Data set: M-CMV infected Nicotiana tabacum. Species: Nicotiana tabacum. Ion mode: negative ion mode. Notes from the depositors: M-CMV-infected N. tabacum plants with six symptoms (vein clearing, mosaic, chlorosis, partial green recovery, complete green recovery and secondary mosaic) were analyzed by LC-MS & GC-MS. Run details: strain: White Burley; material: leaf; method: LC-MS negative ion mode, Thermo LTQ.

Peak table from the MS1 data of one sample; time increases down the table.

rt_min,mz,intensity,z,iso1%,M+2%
0.22,88.2,3.2e3,-,-,-
0.29,222.4,1.3e3,-,-,-
0.37,254.5,2.6e3,-,-,-
0.38,228.3,1.2e3,-,-,-
0.43,178.1,8.4e2,-,-,-
0.45,222.6,1.3e3,-,-,-
0.56,596.9,2.7e3,-,-,-
0.56,405.0,2.7e3,-,-,-
0.56,219.0,1.4e3,-,-,-
0.56,612.9,1.4e3,1,28,-
0.57,427.0,2.5e3,-,-,-
0.57,381.9,2.0e3,-,-,-
0.57,407.1,1.8e3,-,-,-
0.59,203.1,5.1e3,-,-,-
0.59,211.1,2.6e3,-,-,-
0.59,638.2,9.8e2,-,-,-
0.60,390.5,5.8e3,-,-,-
0.60,393.0,5.6e3,-,-,-
0.60,294.9,5.1e3,-,-,-
0.60,159.0,3.7e3,-,-,-
0.61,188.1,4.2e3,-,-,-
0.62,424.0,6.2e3,-,-,-
0.62,127.0,6.1e3,-,-,-
0.62,594.0,6.0e3,-,-,-
0.62,364.0,6.0e3,-,-,-
0.62,543.0,6.0e3,-,-,-
0.62,533.0,5.9e3,-,-,-
0.62,342.0,5.8e3,-,-,-
0.62,421.0,5.8e3,-,-,-
0.62,315.1,5.7e3,-,-,-
0.62,660.9,5.6e3,-,-,-
0.62,443.8,5.6e3,-,-,-
0.62,617.4,5.5e3,-,-,-
0.62,781.8,5.5e3,-,-,-
0.62,478.1,5.5e3,-,-,-
0.62,763.1,5.5e3,-,-,-
0.62,435.9,5.3e3,-,-,-
0.62,205.1,5.1e3,-,-,-
0.62,708.7,5.0e3,-,-,-
0.62,658.5,4.9e3,-,-,-
0.62,350.1,4.8e3,-,-,-
0.62,359.1,4.8e3,-,-,-
0.62,610.1,4.7e3,-,-,-
0.62,457.7,4.6e3,-,-,-
0.62,775.5,4.3e3,-,-,-
0.62,735.5,4.2e3,-,-,-
0.62,656.1,4.1e3,-,-,-
0.62,497.1,4.0e3,-,-,-
0.62,620.1,3.7e3,-,-,-
0.62,649.9,3.0e3,-,-,-
0.63,414.0,6.1e3,-,-,-
0.63,748.2,6.1e3,-,-,-
0.63,376.9,6.1e3,-,-,-
0.63,334.1,6.0e3,-,-,-
0.63,570.8,6.0e3,-,-,-
0.63,630.1,5.9e3,1,64,-
0.63,575.8,5.9e3,-,-,-
0.63,199.0,5.9e3,-,-,-
0.63,574.9,5.6e3,-,-,-
0.63,382.9,5.5e3,-,-,-
0.63,594.8,5.5e3,-,-,-
0.63,469.9,5.5e3,-,-,-
0.63,488.0,5.4e3,-,-,-
0.63,662.9,5.4e3,-,-,-
0.63,626.7,5.4e3,-,-,-
0.63,538.0,5.3e3,-,-,-
0.63,379.0,5.2e3,-,-,-
0.63,498.0,5.2e3,-,-,-
0.63,460.0,5.1e3,-,-,-
0.63,564.7,4.9e3,-,-,-
0.63,627.8,4.9e3,-,-,-
0.63,419.8,4.8e3,-,-,-
0.63,528.9,4.8e3,-,-,-
0.63,615.6,4.7e3,-,-,-
0.63,725.8,4.7e3,-,-,-
0.63,396.9,4.6e3,-,-,-
0.63,590.1,4.6e3,-,-,-
0.63,507.1,4.5e3,-,-,-
0.63,273.0,4.4e3,-,-,-
0.63,194.0,4.4e3,-,-,-
0.63,506.0,4.4e3,-,-,-
0.63,730.7,4.4e3,-,-,-
0.63,732.7,4.3e3,-,-,-
0.63,718.9,4.3e3,-,-,-
0.63,777.7,4.3e3,-,-,-
0.63,260.1,4.1e3,-,-,-
0.63,664.8,3.9e3,-,-,-
0.63,637.7,3.9e3,-,-,-
0.63,714.1,3.9e3,-,-,-
0.63,531.0,3.6e3,-,-,-
0.63,200.0,2.7e3,-,-,-
0.64,220.1,6.2e3,-,-,-
0.64,721.6,5.8e3,-,-,-
0.64,310.9,5.7e3,-,-,-
0.64,588.7,5.4e3,-,-,-
0.64,473.9,5.1e3,-,-,-
0.64,723.7,5.0e3,-,-,-
0.64,571.9,4.8e3,-,-,-
0.64,760.8,4.8e3,-,-,-
0.64,712.0,4.7e3,-,-,-
0.64,607.7,4.7e3,-,-,-
0.64,644.7,4.5e3,-,-,-
0.64,562.8,4.5e3,-,-,-
0.64,550.8,4.2e3,-,-,-
0.64,738.9,4.2e3,-,-,-
0.64,600.8,3.9e3,-,-,-
0.64,744.7,3.8e3,-,-,-
0.64,784.0,3.7e3,-,-,-
0.64,830.7,3.7e3,-,-,-
0.64,573.9,3.7e3,-,-,-
0.64,297.1,3.5e3,-,-,-
0.64,521.8,3.3e3,-,-,-
0.64,676.7,6.1e3,-,-,-
0.64,671.7,5.8e3,-,-,-
0.64,701.5,5.5e3,-,-,-
0.64,742.5,5.4e3,-,-,-
0.64,741.6,5.0e3,-,-,-
0.64,175.9,4.8e3,-,-,-
0.64,688.7,4.6e3,-,-,-
0.64,819.6,4.6e3,-,-,-
0.64,789.8,4.4e3,-,-,-
0.64,772.3,4.4e3,-,-,-
0.64,740.6,4.3e3,-,-,-
0.64,726.8,4.3e3,-,-,-
0.64,612.8,4.1e3,-,-,-
0.64,653.8,4.1e3,-,-,-
0.64,815.7,4.0e3,-,-,-
0.64,719.7,3.9e3,-,-,-
0.64,955.6,3.7e3,-,-,-
0.64,691.7,3.6e3,-,-,-
0.64,750.7,3.6e3,-,-,-
0.64,780.7,3.6e3,-,-,-
0.64,636.8,3.5e3,-,-,-
0.64,825.2,3.1e3,-,-,-
0.64,552.8,2.5e3,-,-,-
0.65,549.9,6.2e3,-,-,-
0.65,737.0,5.9e3,-,-,-
0.65,503.7,5.8e3,-,-,-
0.65,704.8,5.8e3,-,-,-
0.65,299.9,5.7e3,-,-,-
0.65,641.6,5.4e3,-,-,-
0.65,810.5,5.3e3,-,-,-
0.65,802.9,4.9e3,-,-,-
0.65,618.2,4.7e3,-,-,-
0.65,685.7,4.5e3,-,-,-
0.65,808.5,4.0e3,-,-,-
0.65,800.5,3.9e3,-,-,-
0.65,927.3,3.8e3,-,-,-
0.65,872.6,3.8e3,1,85,-
0.65,623.8,3.6e3,-,-,-
0.65,801.9,3.4e3,-,-,-
0.65,814.8,3.4e3,-,-,-
0.65,983.7,2.3e3,-,-,-
0.66,399.9,6.1e3,-,-,-
0.66,787.0,5.6e3,-,-,-
0.66,825.8,4.5e3,-,-,-
0.66,320.0,4.3e3,-,-,-
0.66,762.1,4.2e3,-,-,-
0.66,841.4,4.1e3,1,83,-
0.66,485.1,4.0e3,-,-,-
0.66,924.6,4.0e3,-,-,-
0.66,826.7,3.9e3,-,-,-
0.66,945.3,3.6e3,-,-,-
0.66,839.6,3.6e3,1,61,-
0.66,690.6,3.5e3,-,-,-
0.66,797.9,3.4e3,-,-,-
0.66,152.1,6.1e3,-,-,-
0.66,448.0,6.1e3,-,-,-
0.66,587.7,5.8e3,-,-,-
0.66,754.7,5.4e3,1,73,-
0.66,715.8,4.2e3,-,-,-
0.66,874.6,3.8e3,-,-,-
0.66,547.8,3.8e3,-,-,-
0.66,734.8,3.6e3,-,-,-
0.66,901.8,3.4e3,-,-,-
0.66,952.2,3.4e3,-,-,-
0.66,765.8,3.3e3,-,-,-
0.66,797.3,2.8e3,-,-,-
0.66,976.4,2.8e3,-,-,-
0.66,862.7,2.4e3,-,-,-
0.67,447.1,5.8e3,-,-,-
0.67,821.7,5.6e3,-,-,-
0.67,891.6,5.5e3,-,-,-
0.67,897.3,5.4e3,-,-,-
0.67,280.0,4.9e3,-,-,-
0.67,556.9,4.7e3,-,-,-
0.67,885.8,4.5e3,-,-,-
0.67,818.6,4.4e3,-,-,-
0.67,799.3,4.4e3,-,-,-
0.67,728.8,4.1e3,-,-,-
0.67,790.9,4.0e3,-,-,-
0.67,684.8,3.7e3,-,-,-
0.67,716.6,3.6e3,-,-,-
0.67,843.9,3.4e3,-,-,-
0.67,816.5,3.3e3,-,-,-
0.67,852.7,3.2e3,-,-,-
0.67,912.0,2.9e3,-,-,-
0.67,960.9,2.8e3,-,-,-
0.67,518.1,2.7e3,-,-,-
0.67,508.0,2.5e3,-,-,-
0.67,458.2,2.0e3,-,-,-
0.68,406.0,6.0e3,-,-,-
0.68,85.0,5.3e3,-,-,-
0.68,619.3,5.3e3,-,-,-
0.68,333.1,5.2e3,-,-,-
0.68,307.8,5.0e3,-,-,-
0.68,408.0,4.9e3,-,-,-
0.68,612.1,4.3e3,-,-,-
0.68,377.2,4.0e3,-,-,-
0.68,380.2,4.0e3,-,-,-
0.68,343.2,3.6e3,-,-,-
0.68,457.1,3.5e3,-,-,-
0.68,817.7,3.4e3,-,-,-
0.68,155.1,2.9e3,-,-,-
0.68,595.9,2.6e3,-,-,-
0.68,407.4,2.5e3,-,-,-
0.68,925.1,2.2e3,-,-,-
0.68,516.9,2.1e3,-,-,-
0.68,694.1,5.3e3,-,-,-
0.68,241.0,5.0e3,-,-,-
0.68,441.9,5.0e3,-,-,-
0.68,785.1,4.9e3,-,-,-
0.68,591.2,4.4e3,-,-,-
0.68,218.1,3.8e3,-,-,-
0.68,528.0,3.3e3,-,-,-
0.68,169.1,3.3e3,-,-,-
0.68,350.1,3.1e3,-,-,-
0.68,419.0,3.0e3,-,-,-
0.68,427.9,2.9e3,-,-,-
0.68,567.1,2.6e3,-,-,-
0.68,573.0,2.5e3,-,-,-
0.68,652.1,2.2e3,-,-,-
0.68,156.3,2.1e3,-,-,-
0.68,766.2,2.1e3,-,-,-
0.68,828.1,1.8e3,-,-,-
0.69,498.1,5.8e3,-,-,-
0.69,469.2,4.1e3,-,-,-
0.69,358.2,3.8e3,-,-,-
0.69,427.0,3.6e3,-,-,-
0.69,308.1,3.6e3,-,-,-
0.69,576.0,3.4e3,-,-,-
0.69,577.6,3.4e3,-,-,-
0.69,628.2,3.1e3,-,-,-
0.69,600.2,2.9e3,-,-,-
0.69,592.2,2.9e3,-,-,-
0.69,514.1,2.4e3,-,-,-
0.69,580.1,2.0e3,-,-,-
0.70,476.0,4.0e3,-,-,-
0.70,351.0,3.8e3,-,-,-
0.70,382.0,3.6e3,-,-,-
0.70,214.3,3.5e3,-,-,-
0.70,605.0,3.5e3,-,-,-
0.70,475.1,3.1e3,-,-,-
0.70,94.1,3.1e3,-,-,-
0.70,568.2,2.9e3,-,-,-
0.70,753.1,2.7e3,-,-,-
0.70,487.0,2.5e3,-,-,-
0.70,329.0,2.4e3,-,-,-
0.70,676.1,2.1e3,-,-,-
0.70,196.1,1.9e3,-,-,-
0.71,321.1,4.9e3,-,-,-
0.71,111.0,4.7e3,-,-,-
0.71,311.0,4.2e3,-,-,-
0.71,304.0,3.7e3,-,-,-
0.71,317.0,3.6e3,-,-,-
0.71,204.1,3.5e3,-,-,-
0.71,315.0,3.0e3,-,-,-
0.71,421.0,2.3e3,-,-,-
0.71,681.7,2.3e3,-,-,-
0.71,545.9,2.2e3,-,-,-
0.71,174.3,4.6e3,-,-,-
0.71,419.9,3.0e3,-,-,-
0.71,339.9,2.9e3,-,-,-
0.71,281.0,2.6e3,-,-,-
0.71,307.0,2.6e3,-,-,-
0.71,400.1,2.5e3,-,-,-
0.71,504.9,2.4e3,-,-,-
0.71,563.8,2.4e3,-,-,-
0.71,578.4,2.1e3,-,-,-
0.71,480.1,2.1e3,-,-,-
0.71,464.0,2.0e3,-,-,-
0.71,542.6,1.9e3,-,-,-
0.71,302.0,1.9e3,-,-,-
0.71,490.0,1.9e3,-,-,-
0.71,314.0,1.9e3,-,-,-
0.71,506.0,1.7e3,-,-,-
0.72,337.0,5.2e3,-,-,-
0.72,338.9,3.7e3,-,-,-
0.72,423.9,3.6e3,-,-,-
0.72,479.0,3.3e3,-,-,-
0.72,80.2,3.2e3,-,-,-
0.72,445.9,2.8e3,-,-,-
0.72,477.1,2.3e3,-,-,-
0.72,398.0,2.2e3,-,-,-
0.72,481.0,2.0e3,-,-,-
0.72,483.2,1.5e3,-,-,-
0.72,294.1,1.3e3,-,-,-
0.73,354.1,5.9e3,-,-,-
0.73,234.9,4.4e3,-,-,-
0.73,398.8,4.1e3,-,-,-
0.73,376.9,3.5e3,-,-,-
0.73,392.2,3.3e3,-,-,-
0.73,206.9,3.2e3,-,-,-
0.73,295.0,3.0e3,-,-,-
0.73,273.0,2.7e3,-,-,-
0.73,313.0,2.5e3,-,-,-
0.73,538.2,2.1e3,-,-,-
0.73,431.0,2.0e3,-,-,-
0.73,520.9,1.9e3,-,-,-
0.73,589.1,1.7e3,-,-,-
0.73,274.1,1.6e3,-,-,-
0.74,256.8,6.1e3,-,-,-
0.74,360.1,5.0e3,-,-,-
0.74,393.1,3.8e3,-,-,-
0.74,290.1,3.0e3,-,-,-
0.74,353.1,2.8e3,-,-,-
0.74,503.0,2.7e3,-,-,-
0.74,549.1,2.2e3,-,-,-
0.74,345.0,2.2e3,-,-,-
0.74,342.9,1.5e3,-,-,-
0.74,704.8,1.4e3,-,-,-
0.75,460.9,3.9e3,-,-,-
0.75,297.0,3.7e3,-,-,-
0.75,516.2,2.5e3,-,-,-
0.75,400.9,2.1e3,-,-,-
0.75,639.6,2.1e3,-,-,-
0.75,456.1,2.0e3,-,-,-
0.75,617.0,1.9e3,-,-,-
0.75,550.7,1.9e3,-,-,-
0.75,632.6,1.4e3,-,-,-
0.75,552.9,5.4e3,-,-,-
0.75,492.9,5.3e3,1,52,-
0.75,478.1,4.6e3,-,-,-
0.75,554.8,3.8e3,-,-,-
0.75,439.1,3.4e3,-,-,-
0.75,536.8,3.2e3,1,55,-
0.75,492.1,3.2e3,-,-,-
0.75,293.0,2.9e3,-,-,-
0.75,515.1,2.6e3,-,-,-
0.75,508.7,2.2e3,-,-,-
0.75,691.0,2.2e3,-,-,-
0.75,707.2,2.1e3,-,-,-
0.75,338.1,2.0e3,-,-,-
0.75,559.0,1.9e3,-,-,-
0.75,318.6,1.8e3,-,-,-
0.75,237.9,1.7e3,-,-,-
0.75,446.8,1.6e3,-,-,-
0.75,745.2,1.5e3,-,-,-
0.75,869.2,1.5e3,-,-,-
0.75,448.7,1.4e3,-,-,-
0.75,678.3,1.3e3,-,-,-
0.75,674.8,1.3e3,-,-,-
0.76,292.5,4.6e3,-,-,-
0.76,316.1,4.5e3,-,-,-
0.76,298.2,3.9e3,-,-,-
0.76,201.9,3.2e3,-,-,-
0.76,640.2,2.5e3,-,-,-
0.76,334.2,2.2e3,-,-,-
0.76,530.9,2.2e3,-,-,-
0.76,514.7,2.1e3,-,-,-
0.76,459.2,2.0e3,-,-,-
0.76,539.1,1.8e3,-,-,-
0.76,376.0,1.7e3,-,-,-
0.76,577.1,1.6e3,-,-,-
0.76,616.0,1.5e3,-,-,-
0.77,334.9,6.1e3,-,-,-
0.77,552.5,4.5e3,-,-,-
0.77,352.8,4.5e3,-,-,-
0.77,500.1,3.0e3,-,-,-
0.77,296.4,2.9e3,-,-,-
0.77,240.1,2.7e3,-,-,-
0.77,471.2,1.9e3,-,-,-
0.77,545.2,1.7e3,-,-,-
0.77,496.0,1.6e3,-,-,-
0.77,503.4,1.5e3,-,-,-
0.77,430.3,1.3e3,-,-,-
0.77,532.7,1.3e3,-,-,-
0.77,465.8,1.1e3,-,-,-
0.77,729.3,9.8e2,-,-,-
0.77,666.7,8.9e2,-,-,-
0.77,656.7,8.8e2,-,-,-
0.77,177.0,5.6e3,-,-,-
0.77,256.3,5.3e3,-,-,-
0.77,200.2,2.0e3,-,-,-
0.77,486.3,1.6e3,-,-,-
0.77,429.0,1.1e3,-,-,-
0.77,469.4,9.9e2,-,-,-
0.77,524.3,8.9e2,-,-,-
0.77,528.2,8.7e2,-,-,-
0.78,284.1,5.3e3,-,-,-
0.78,383.9,2.1e3,-,-,-
0.78,446.2,9.1e2,-,-,-
0.79,236.7,5.7e3,-,-,-
0.79,203.0,4.7e3,-,-,-
0.79,380.0,1.4e3,-,-,-
0.79,396.2,9.1e2,-,-,-
0.80,205.0,2.8e3,-,-,-
0.80,257.0,2.3e3,-,-,-
0.80,362.2,2.3e3,-,-,-
0.80,374.2,1.8e3,-,-,-
